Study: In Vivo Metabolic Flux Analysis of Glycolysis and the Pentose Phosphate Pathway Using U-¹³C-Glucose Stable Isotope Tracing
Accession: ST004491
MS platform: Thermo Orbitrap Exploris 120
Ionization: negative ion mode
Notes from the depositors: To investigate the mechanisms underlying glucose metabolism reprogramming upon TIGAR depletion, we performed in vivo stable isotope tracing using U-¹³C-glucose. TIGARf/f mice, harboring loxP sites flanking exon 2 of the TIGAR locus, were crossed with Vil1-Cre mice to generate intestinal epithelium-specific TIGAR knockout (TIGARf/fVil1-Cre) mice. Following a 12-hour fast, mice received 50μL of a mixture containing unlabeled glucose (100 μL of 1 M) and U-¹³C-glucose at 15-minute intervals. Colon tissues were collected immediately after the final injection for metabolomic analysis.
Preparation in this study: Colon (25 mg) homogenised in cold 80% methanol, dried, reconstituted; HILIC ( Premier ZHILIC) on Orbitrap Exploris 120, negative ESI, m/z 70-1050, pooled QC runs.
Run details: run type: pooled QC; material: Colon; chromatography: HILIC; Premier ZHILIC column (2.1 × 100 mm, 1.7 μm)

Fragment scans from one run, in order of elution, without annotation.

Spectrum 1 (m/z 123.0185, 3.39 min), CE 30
51.7296:263 59.0141:307 70.9463:258 73.2719:215 79.9577:999 96.3924:219

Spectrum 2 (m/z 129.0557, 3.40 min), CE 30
57.0347:999

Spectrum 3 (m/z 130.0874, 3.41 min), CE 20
129.8596:6 129.8728:10 129.8930:999 129.9324:6 130.0408:20 130.0874:211

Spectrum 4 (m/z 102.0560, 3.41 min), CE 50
54.5786:566 74.6340:633 100.4283:585 102.0559:999

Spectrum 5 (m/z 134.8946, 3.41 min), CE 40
66.0097:9 99.9258:42 134.8946:999

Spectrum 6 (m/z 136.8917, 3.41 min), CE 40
93.0459:12 99.9258:44 136.8918:999

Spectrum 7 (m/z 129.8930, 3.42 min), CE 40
88.0405:7 129.8930:999

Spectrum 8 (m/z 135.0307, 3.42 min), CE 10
134.8667:10 134.8947:999 134.9212:5 134.9368:7

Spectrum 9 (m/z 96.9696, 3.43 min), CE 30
78.9591:999 96.9696:665

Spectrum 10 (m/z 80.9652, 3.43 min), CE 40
80.9652:999

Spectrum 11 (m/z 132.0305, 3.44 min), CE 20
88.0405:676 132.0302:999

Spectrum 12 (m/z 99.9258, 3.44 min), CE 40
72.0172:8 79.0665:8 99.9258:999

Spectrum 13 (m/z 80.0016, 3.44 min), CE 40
53.0319:20 58.7787:22 80.0016:999

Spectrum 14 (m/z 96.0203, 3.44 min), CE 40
54.6494:21 78.9591:94 80.2277:21 96.0204:999

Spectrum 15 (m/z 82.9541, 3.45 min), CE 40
55.0189:21 66.9592:16 82.9544:999

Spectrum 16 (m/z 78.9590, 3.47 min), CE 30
51.8901:18 59.6451:16 71.7318:17 78.9590:999

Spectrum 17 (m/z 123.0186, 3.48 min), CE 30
57.3533:321 70.9463:683 79.9578:999 101.3906:391 109.2297:338

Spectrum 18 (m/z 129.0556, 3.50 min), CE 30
57.0346:999

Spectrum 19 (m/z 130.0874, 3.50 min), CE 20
88.0405:34 130.0874:999

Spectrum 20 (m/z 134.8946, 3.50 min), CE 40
66.0096:9 92.0253:7 99.9257:42 134.8946:999

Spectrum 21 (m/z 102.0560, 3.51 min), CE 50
58.0299:999 102.0568:870

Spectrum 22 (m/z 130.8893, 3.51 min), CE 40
130.8564:6 130.8634:8 130.8688:6 130.8894:999 130.9149:6 130.9297:6

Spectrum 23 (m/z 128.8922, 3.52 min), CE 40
57.0346:8 67.0189:7 128.8923:999

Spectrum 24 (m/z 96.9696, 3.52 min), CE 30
78.9590:999 96.9696:662

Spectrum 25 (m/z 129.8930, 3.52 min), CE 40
74.0247:40 88.0407:10 129.8931:999

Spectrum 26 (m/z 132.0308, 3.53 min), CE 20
88.0401:547 115.0042:424 132.0303:999

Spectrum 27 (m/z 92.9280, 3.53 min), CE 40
57.0019:6 65.0145:73 66.0098:39 92.9280:999

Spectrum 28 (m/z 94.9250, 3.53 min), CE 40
76.9700:20 94.9250:999

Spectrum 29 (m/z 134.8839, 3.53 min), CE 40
66.0098:206 99.9259:999

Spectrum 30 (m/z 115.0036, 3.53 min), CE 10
59.0139:902 65.0561:381 71.0140:999 71.0503:583 74.0248:633 99.9260:655 112.9875:347 115.0041:605
